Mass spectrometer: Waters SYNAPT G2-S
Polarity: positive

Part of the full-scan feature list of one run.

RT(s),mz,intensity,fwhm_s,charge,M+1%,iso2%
100,258.079,3.4e3,5,-,-,-
100,357.211,3.3e3,3,-,-,-
100,178.086,3.2e3,5,-,-,-
100,255.065,2.7e3,3,-,-,-
100,177.102,2.6e3,5,-,-,-
100,123.044,2.6e3,7,-,-,-
100,250.144,2.3e3,7,-,-,-
100,359.131,2.2e3,4,-,-,-
100,263.103,1.8e3,8,-,-,-
100,331.136,1.6e3,8,-,-,-
100,309.181,1.4e3,9,-,-,-
100,181.133,1.0e3,6,-,-,-
100,344.181,1.0e3,7,-,-,-
100,253.069,7.9e2,7,-,-,-
100,355.188,7.8e2,9,-,-,-
100,340.152,7.6e2,8,-,-,-
101,152.071,6.0e3,4,-,-,-
101,110.060,3.4e3,8,-,-,-
101,262.111,2.9e3,3,-,-,-
101,148.076,1.1e3,4,-,-,-
101,237.074,9.6e2,13,-,-,-
101,193.097,8.3e2,10,-,-,-
102,214.143,4.7e3,7,-,-,-
102,333.155,4.4e3,3,-,-,-
102,231.170,4.4e3,6,-,-,-
102,310.146,4.2e3,4,-,-,-
102,623.123,3.3e3,9,-,-,-
102,310.212,3.1e3,3,-,-,-
102,252.159,2.4e3,6,-,-,-
102,353.172,1.6e3,10,-,-,-
102,225.160,1.2e3,7,-,-,-
103,283.075,6.4e3,5,-,-,-
103,130.050,4.9e3,10,-,-,-
103,365.084,4.0e3,4,-,-,-
103,401.237,3.8e3,4,-,-,-
103,301.084,2.1e3,3,-,-,-
103,339.156,1.6e3,19,-,-,-
103,318.174,1.5e3,4,-,-,-
104,241.107,6.5e3,6,-,-,-
104,223.097,6.3e3,4,-,-,-
